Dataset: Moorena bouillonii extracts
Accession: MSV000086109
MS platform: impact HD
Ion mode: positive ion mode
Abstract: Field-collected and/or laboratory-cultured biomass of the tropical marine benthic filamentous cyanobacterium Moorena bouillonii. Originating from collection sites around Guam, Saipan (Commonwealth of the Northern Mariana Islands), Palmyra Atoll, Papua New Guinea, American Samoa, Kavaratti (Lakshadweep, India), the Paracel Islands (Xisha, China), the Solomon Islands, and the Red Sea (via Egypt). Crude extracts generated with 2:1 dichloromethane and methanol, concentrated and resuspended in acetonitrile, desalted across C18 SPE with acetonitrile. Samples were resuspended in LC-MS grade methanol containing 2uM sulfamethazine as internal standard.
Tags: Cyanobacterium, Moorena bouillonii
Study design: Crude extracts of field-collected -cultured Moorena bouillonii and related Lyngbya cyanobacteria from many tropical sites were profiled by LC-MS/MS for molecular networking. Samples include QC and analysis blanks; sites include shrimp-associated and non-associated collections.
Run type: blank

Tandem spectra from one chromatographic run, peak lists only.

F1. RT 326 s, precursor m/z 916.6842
104.0779 584
184.0543 321
510.3918 781
511.3920 142
512.4023 55
572.3445 133
590.3513 58
625.2249 318
642.2220 68
643.2403 164
898.6753 100
899.6791 99
913.5242 55
914.6767 56
916.6859 999

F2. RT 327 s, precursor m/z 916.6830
104.0785 750
184.0538 268
185.0569 88
492.3792 61
510.3900 528
511.3943 258
512.3922 62
565.1996 48
572.3467 88
590.3445 49
625.2274 189
626.2249 51
643.2335 107
898.6776 98
916.6810 999

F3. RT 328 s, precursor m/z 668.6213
283.2504 999
284.2560 140
311.2850 627
312.2849 114
321.0667 55
668.6165 212

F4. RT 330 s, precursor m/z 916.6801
104.0784 651
105.0821 50
184.0546 278
492.3716 70
510.3890 537
511.3905 110
572.3474 130
625.2220 179
643.2321 182
898.6942 73
916.6815 999

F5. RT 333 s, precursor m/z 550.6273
95.0556 104
493.9936 68
550.6277 999

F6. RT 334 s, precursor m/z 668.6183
283.2516 825
284.2538 199
311.2831 999
312.2884 252
668.6185 370

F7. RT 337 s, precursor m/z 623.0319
269.9238 44
289.9322 54
290.9164 39
331.9439 99
351.9519 77
353.9474 37
393.9632 188
413.9712 123
415.9655 120
455.9832 168
457.9816 53
475.9887 194
477.9861 311
478.9813 40
540.0042 832
541.0071 106
558.0146 262
623.0319 999

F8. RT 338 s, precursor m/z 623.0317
125.9658 43
269.9240 49
289.9315 68
290.9156 42
331.9442 119
351.9522 82
353.9463 43
393.9639 214
413.9709 134
415.9667 121
455.9830 181
457.9781 58
475.9900 191
477.9861 340
540.0041 915
541.0073 120
558.0148 298
623.0319 999

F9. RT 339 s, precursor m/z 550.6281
179.0477 81
298.3370 50
550.6260 999

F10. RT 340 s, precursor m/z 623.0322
269.9240 36
289.9319 67
290.9149 37
331.9441 100
351.9506 72
373.9565 37
393.9642 189
413.9700 105
415.9669 101
455.9832 144
457.9785 56
475.9900 187
477.9859 300
478.9847 35
540.0042 765
541.0070 92
558.0154 276
623.0320 999

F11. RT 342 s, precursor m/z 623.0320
287.9357 37
289.9319 52
290.9153 38
331.9445 90
351.9510 75
353.9475 39
393.9642 197
413.9706 114
415.9672 111
455.9828 152
457.9789 53
475.9906 198
477.9860 326
478.9846 37
540.0043 807
541.0064 94
558.0156 252
623.0316 999

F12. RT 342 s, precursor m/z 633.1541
149.0726 45
223.0464 71
225.0444 66
285.9957 47
299.0546 65
300.0510 45
301.0504 55
355.0600 69
356.0621 100
357.0578 256
433.2279 79
631.4778 66
633.1493 999

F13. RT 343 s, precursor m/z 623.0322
269.9236 40
289.9315 41
331.9440 91
351.9514 69
353.9474 39
393.9636 173
413.9708 103
415.9669 105
455.9834 145
457.9802 47
475.9900 168
477.9858 298
478.9850 37
540.0039 776
541.0063 95
558.0157 262
559.0188 38
623.0316 999

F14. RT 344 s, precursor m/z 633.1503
193.0641 36
223.0482 103
224.0477 42
225.0417 44
284.9949 31
285.9947 35
286.9991 73
300.0533 43
301.0445 59
355.0595 58
356.0602 101
357.0574 166
358.0556 56
359.0199 52
373.0913 53
631.4346 32
631.4987 40
633.1500 999

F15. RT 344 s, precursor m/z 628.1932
73.0135 122
167.0358 87
223.0474 426
224.0478 113
225.0271 163
281.0410 97
284.9978 339
299.0508 384
300.0551 85
301.0511 97
341.0044 92
355.0622 999
356.0624 306
357.0588 158
359.0217 200
371.0946 160
429.0835 94
625.0386 213

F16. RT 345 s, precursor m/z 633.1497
223.0475 47
224.0480 29
225.0240 51
225.0458 71
226.0272 36
284.9970 60
285.9960 36
299.0466 48
300.0440 36
301.0520 75
355.0612 108
356.0616 57
357.0583 146
358.0579 69
359.0181 36
361.0195 49
373.0929 28
633.1498 999

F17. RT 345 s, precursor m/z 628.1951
223.0465 600
224.0465 109
225.0263 189
266.9869 90
281.0382 114
284.9976 353
285.9984 93
299.0486 530
300.0525 169
301.0500 112
355.0610 999
356.0621 400
357.0584 234
359.0171 223
361.0210 94
371.0917 226
429.0829 131
625.0310 105

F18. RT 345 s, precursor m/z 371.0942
60.0456 44
101.0302 46
123.0179 60
266.9840 87
283.2498 46
284.9989 112
287.0008 58
299.0496 64
324.3140 90
368.4170 999
369.4177 531

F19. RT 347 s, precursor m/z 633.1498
223.0457 46
224.0492 83
225.0305 41
227.0266 28
281.0371 32
284.9994 32
299.0521 66
300.0559 22
301.0484 42
355.0623 98
356.0586 87
357.0576 131
358.0618 45
359.0234 39
361.0247 31
431.0781 27
631.4596 25
633.1513 999

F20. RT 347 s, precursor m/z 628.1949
73.0127 116
223.0467 723
224.0484 145
225.0283 191
266.9863 146
281.0417 138
284.9969 452
285.9995 140
299.0508 629
300.0504 182
355.0611 999
356.0622 547
357.0595 256
359.0194 362
371.0899 128
373.0831 135
429.0848 116
625.0357 189

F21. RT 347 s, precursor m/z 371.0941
109.0349 66
237.0967 65
266.9836 97
268.9650 71
284.9994 116
299.0479 53
324.3143 63
325.3170 53
368.4155 999
369.4206 472

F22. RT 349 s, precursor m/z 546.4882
135.0910 71
163.1253 61
494.0036 72
510.4628 61
528.4678 145
529.4803 78
546.4857 999

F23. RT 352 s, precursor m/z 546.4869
123.0137 58
371.1584 50
473.3912 50
494.0015 55
528.4741 164
529.4801 59
544.5454 90
546.4876 999

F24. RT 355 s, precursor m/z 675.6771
97.0717 38
111.0891 50
114.0645 31
128.0810 29
135.0908 45
149.1091 48
156.1154 29
163.1259 41
170.1348 30
177.1427 34
184.1509 31
240.2163 34
303.2946 185
321.3052 284
322.3081 54
338.3321 999
339.3353 300
340.3386 37

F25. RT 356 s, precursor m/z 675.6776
97.0711 45
111.0888 52
114.0639 43
121.0746 36
128.0808 36
135.0918 67
149.1096 48
156.1160 35
170.1327 33
198.1660 36
212.1832 36
240.2162 36
303.2939 152
304.2964 38
321.3045 276
322.3086 61
338.3323 999
339.3356 238

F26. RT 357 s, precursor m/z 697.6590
311.2830 217
312.2885 37
357.2971 26
360.3146 999
361.3171 292
697.6508 25

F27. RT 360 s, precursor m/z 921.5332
510.3795 53
565.2006 71
594.2125 59
595.1937 62
625.2217 999
626.2241 467
627.2203 457
628.2220 121
642.2311 228
643.2298 941
644.2364 279
645.2319 274
646.2344 81
903.5173 126
904.5215 124
917.6876 90
918.6955 72
921.5408 234

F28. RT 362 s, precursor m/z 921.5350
104.0778 105
511.4009 65
583.2117 91
593.1907 114
625.2208 999
626.2263 485
627.2180 486
628.2216 110
642.2291 147
643.2371 692
644.2299 361
645.2338 196
646.2365 87
903.5303 153
917.6832 89
918.7006 78
919.6777 66
921.5270 219

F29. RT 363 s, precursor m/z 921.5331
104.0784 60
565.1903 61
583.2034 61
585.2112 49
593.1923 83
625.2220 999
626.2280 431
627.2187 375
628.2228 144
642.2169 79
643.2345 465
644.2369 292
645.2296 246
646.2362 110
903.5332 93
917.6799 120
918.6887 52
921.5397 199

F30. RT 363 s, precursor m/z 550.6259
123.0153 33
298.3382 39
529.4724 39
547.4866 105
548.0438 35
548.4963 51
550.6250 999

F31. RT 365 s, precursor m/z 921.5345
582.2076 57
583.2078 73
595.1868 50
625.2206 999
626.2224 261
627.2203 295
628.2265 177
642.2241 111
643.2316 510
644.2355 241
645.2325 157
646.2351 96
903.5243 103
904.5229 68
905.5231 72
917.6889 52
918.7082 70
921.5371 214

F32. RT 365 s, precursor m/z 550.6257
197.0583 33
298.3387 65
547.4899 50
550.6279 999

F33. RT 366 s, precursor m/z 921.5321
104.0776 58
583.2115 108
625.2205 999
626.2236 398
627.2178 261
628.2239 213
629.2165 50
642.2314 130
643.2321 776
644.2349 351
645.2278 416
646.2338 65
903.5251 131
904.5438 106
905.5081 42
917.6750 102
919.5588 83
921.5377 204

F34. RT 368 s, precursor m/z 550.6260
298.3421 30
547.4821 32
548.5253 29
550.6269 999

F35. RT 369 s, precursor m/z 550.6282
95.0542 26
299.0546 26
547.4753 47
548.0460 34
548.4984 45
550.6276 999

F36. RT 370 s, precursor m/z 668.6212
109.0729 47
283.2507 999
284.2521 149
311.2836 900
312.2884 176
469.3318 43
668.6181 320

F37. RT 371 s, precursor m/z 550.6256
80.9169 26
193.0684 39
298.3391 43
318.1840 26
385.1729 25
547.4747 29
550.6260 999

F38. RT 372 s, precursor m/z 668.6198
181.0612 63
225.0251 60
249.1317 56
283.2513 931
284.2532 263
311.2840 999
312.2877 203
329.0998 51
666.5293 49
668.6243 315

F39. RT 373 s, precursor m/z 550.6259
135.0927 37
237.0934 27
264.2596 25
411.9732 24
492.3973 33
547.4897 71
548.0513 37
548.5170 35
550.6274 999

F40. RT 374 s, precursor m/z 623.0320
289.9298 50
291.9262 37
329.9488 36
331.9440 95
351.9520 66
353.9468 44
393.9636 184
413.9708 111
415.9664 109
455.9832 155
457.9791 45
475.9883 181
477.9857 335
478.9854 39
540.0038 846
541.0071 102
558.0142 258
623.0314 999

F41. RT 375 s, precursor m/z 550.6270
109.0731 29
128.9273 24
209.0621 29
267.1098 41
298.3309 28
487.4105 24
547.3669 30
547.4896 26
548.5248 24
550.6260 999

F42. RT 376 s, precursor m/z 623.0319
269.9238 42
289.9302 65
291.9275 38
331.9440 103
351.9516 67
393.9641 181
395.9594 42
413.9706 117
415.9672 114
455.9832 168
457.9780 48
475.9905 188
477.9854 308
478.9845 37
540.0040 826
541.0067 92
558.0149 255
623.0317 999

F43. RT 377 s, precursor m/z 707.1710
167.0340 57
184.0533 43
223.0464 90
297.0720 51
299.0525 78
301.0515 89
355.0601 102
356.0615 85
357.0613 191
358.0524 69
359.0177 61
373.0976 50
431.0916 54
566.5718 44
704.6337 81
705.3720 48
705.5117 45
707.1688 999

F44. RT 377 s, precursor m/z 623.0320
269.9240 38
289.9313 64
331.9440 96
351.9521 79
353.9491 42
393.9642 183
395.9602 38
413.9708 127
415.9667 113
455.9829 166
457.9784 46
475.9899 198
477.9858 326
478.9852 47
540.0043 846
541.0060 98
558.0147 259
623.0319 999

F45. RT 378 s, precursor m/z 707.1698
184.0547 44
195.0868 27
223.0462 89
224.0513 52
225.0419 46
284.9967 48
299.0515 74
300.0477 47
301.0475 32
355.0603 71
356.0619 107
357.0583 110
359.0229 46
360.0185 40
361.0243 37
371.0933 43
431.0837 34
707.1693 999

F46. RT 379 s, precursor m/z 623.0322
125.9652 36
287.9358 36
289.9312 52
331.9449 78
351.9510 75
353.9481 38
393.9638 186
395.9607 41
413.9713 112
415.9664 110
455.9831 152
457.9794 46
475.9900 184
477.9848 288
540.0035 790
541.0056 89
558.0150 251
623.0318 999

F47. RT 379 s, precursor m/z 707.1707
223.0474 66
225.0412 46
284.9965 33
286.9930 31
299.0511 36
301.0493 40
355.0631 82
356.0622 122
357.0585 160
358.0591 41
359.0221 48
360.0180 38
361.0176 66
373.0913 39
429.0836 28
430.0849 38
431.0864 47
707.1700 999

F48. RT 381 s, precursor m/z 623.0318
269.9245 39
289.9307 63
290.9166 43
331.9441 106
351.9509 77
353.9464 41
373.9577 40
393.9635 212
413.9710 132
415.9668 137
455.9830 182
457.9804 56
475.9907 192
477.9854 342
540.0040 836
541.0071 99
558.0156 289
623.0318 999

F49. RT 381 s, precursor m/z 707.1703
223.0461 37
224.0471 29
225.0438 41
284.9961 41
286.9958 53
297.0746 32
299.0519 76
300.0554 33
301.0463 61
355.0609 127
356.0601 53
357.0617 143
358.0604 56
359.0182 42
360.0237 31
361.0178 84
371.0941 38
707.1698 999

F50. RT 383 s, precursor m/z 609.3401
283.2491 72
355.0685 61
503.2431 184
504.2405 101
521.2546 64
565.2415 51
606.4533 50
607.3018 97
607.5229 56
609.3413 999

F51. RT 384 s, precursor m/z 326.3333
74.0263 75
135.0545 42
183.0434 62
186.2038 98
284.3154 50
326.3314 999

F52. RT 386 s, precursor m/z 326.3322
74.0271 102
123.0145 40
186.2030 51
237.0989 33
282.3056 61
284.3189 35
326.3314 999

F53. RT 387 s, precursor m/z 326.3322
113.0340 38
123.0534 56
183.0458 53
186.2002 96
324.3148 50
326.3317 999

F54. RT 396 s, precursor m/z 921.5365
111.0886 46
583.2080 135
584.2087 48
585.2020 45
593.1963 106
625.2227 757
626.2227 331
627.2172 317
628.2160 158
642.2280 154
643.2295 999
644.2331 384
645.2306 294
646.2357 87
677.3123 61
903.5239 93
904.5206 57
921.5370 256

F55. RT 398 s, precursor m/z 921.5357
565.2037 54
566.1940 58
583.2113 74
592.2606 56
593.1950 88
625.2238 888
626.2256 444
627.2182 390
628.2438 59
642.2244 226
643.2294 999
644.2336 399
645.2324 293
646.2391 72
903.5237 74
905.5200 75
919.5735 74
921.5368 314

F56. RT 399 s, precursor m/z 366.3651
83.0540 367
85.0713 348
95.0537 353
97.0732 316
107.0568 765
123.0131 481
128.0817 522
135.0925 605
149.1085 586
183.0450 339
209.0607 376
237.0982 550
277.1300 339
284.2821 857
366.3619 999

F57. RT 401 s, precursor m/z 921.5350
565.2006 46
582.1885 59
583.2064 116
584.2108 87
591.2574 90
625.2181 999
626.2273 391
627.2236 370
628.2123 110
642.2253 245
643.2334 983
644.2322 575
645.2299 519
646.2303 110
903.5250 97
904.5408 54
905.5333 59
921.5356 294

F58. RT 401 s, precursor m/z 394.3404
134.0700 105
148.9981 26
282.2110 28
322.2396 26
323.2484 33
394.3395 999

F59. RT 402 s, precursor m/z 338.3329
81.0379 494
83.0540 966
93.0402 509
95.0568 805
97.0354 554
97.0714 981
100.0471 544
107.0573 766
109.0723 515
111.0528 461
111.0894 397
114.0639 531
121.0748 470
128.0810 467
135.0912 999
139.0880 468
149.1099 950
338.3325 725

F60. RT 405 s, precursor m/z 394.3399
134.0713 120
223.0807 12
322.2421 41
323.2514 18
394.3400 999

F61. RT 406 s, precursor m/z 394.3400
134.0722 105
135.0748 20
149.0015 15
322.2456 47
323.2506 21
334.1599 14
394.3403 999

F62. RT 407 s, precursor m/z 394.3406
123.0155 29
134.0714 142
322.2441 44
323.2461 34
394.3412 999

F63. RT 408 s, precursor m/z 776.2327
223.0480 294
281.0371 130
284.9990 238
297.0700 174
299.0500 512
300.0499 162
341.0099 145
355.0607 999
356.0622 289
357.0613 231
359.0211 321
360.0167 118
371.0925 338
372.0963 169
373.0883 107
429.0826 245
430.0835 130
445.1160 121

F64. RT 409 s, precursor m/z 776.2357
167.0343 113
223.0463 332
225.0264 110
281.0389 147
284.9976 233
299.0509 470
300.0522 151
341.0067 112
355.0612 999
356.0620 383
357.0595 262
359.0190 347
361.0172 96
371.0936 347
372.0962 132
429.0828 204
430.0826 118
445.1154 113

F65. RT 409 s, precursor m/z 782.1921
223.0463 100
237.0896 35
282.0386 46
286.9965 32
299.0501 80
300.0513 53
301.0476 37
355.0626 93
356.0626 108
357.0584 194
358.0581 63
359.0569 48
360.0222 51
361.0163 74
373.0948 50
374.0876 46
447.1137 40
782.1923 999

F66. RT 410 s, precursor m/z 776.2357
167.0329 102
223.0472 279
225.0271 105
281.0384 143
284.9967 243
297.0703 95
299.0507 521
300.0526 152
355.0606 999
356.0615 394
357.0601 154
359.0198 332
360.0198 108
371.0925 368
372.0943 173
373.0839 103
429.0835 227
430.0818 108

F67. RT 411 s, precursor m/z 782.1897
223.0470 75
224.0484 45
225.0326 55
227.0229 32
299.0520 77
300.0508 59
301.0478 60
355.0578 59
356.0622 89
357.0583 165
358.0607 53
359.0239 46
359.0535 41
362.0155 41
373.0929 62
374.0931 50
431.0772 43
782.1910 999

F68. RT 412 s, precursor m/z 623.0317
269.9237 39
289.9310 62
290.9158 39
291.9273 45
331.9440 117
351.9509 79
353.9470 49
393.9639 197
413.9708 125
415.9659 116
455.9836 173
457.9785 60
475.9896 190
477.9853 345
540.0041 872
541.0079 108
558.0150 281
623.0320 999

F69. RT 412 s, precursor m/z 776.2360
73.0133 110
184.0545 148
223.0482 251
284.9983 128
297.0656 98
299.0497 535
300.0484 125
301.0501 144
355.0613 999
356.0618 278
357.0596 251
359.0196 360
360.0178 135
371.0939 194
372.0894 89
429.0834 221
430.0798 96
773.6339 90

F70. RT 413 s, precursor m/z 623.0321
289.9313 52
290.9157 40
331.9452 97
351.9511 70
353.9473 41
373.9570 41
393.9640 197
413.9704 127
415.9674 108
455.9829 171
457.9783 47
475.9903 185
477.9866 321
478.9847 40
540.0042 826
541.0064 110
558.0151 269
623.0317 999

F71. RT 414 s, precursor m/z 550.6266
111.0906 19
161.1122 17
265.0927 20
298.3332 34
547.4908 17
550.6277 999

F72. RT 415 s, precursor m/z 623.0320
289.9318 54
291.9275 35
331.9444 92
351.9521 63
393.9641 191
413.9704 111
415.9674 100
455.9827 150
457.9786 51
475.9893 164
477.9855 309
478.9841 38
540.0042 832
541.0075 91
558.0156 264
623.0317 999

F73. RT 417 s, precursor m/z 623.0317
269.9227 40
289.9308 58
290.9172 42
291.9288 43
331.9443 106
351.9515 73
373.9573 41
393.9641 200
413.9706 122
415.9672 126
455.9831 184
457.9788 54
475.9891 209
477.9850 335
540.0039 876
541.0064 94
558.0154 277
623.0317 999

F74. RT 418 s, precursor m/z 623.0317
269.9252 40
287.9351 39
289.9319 57
331.9442 109
351.9512 81
373.9568 37
393.9639 199
395.9598 49
413.9716 134
415.9663 122
455.9825 159
457.9785 52
475.9904 198
477.9854 333
540.0038 884
541.0063 106
558.0156 281
623.0319 999
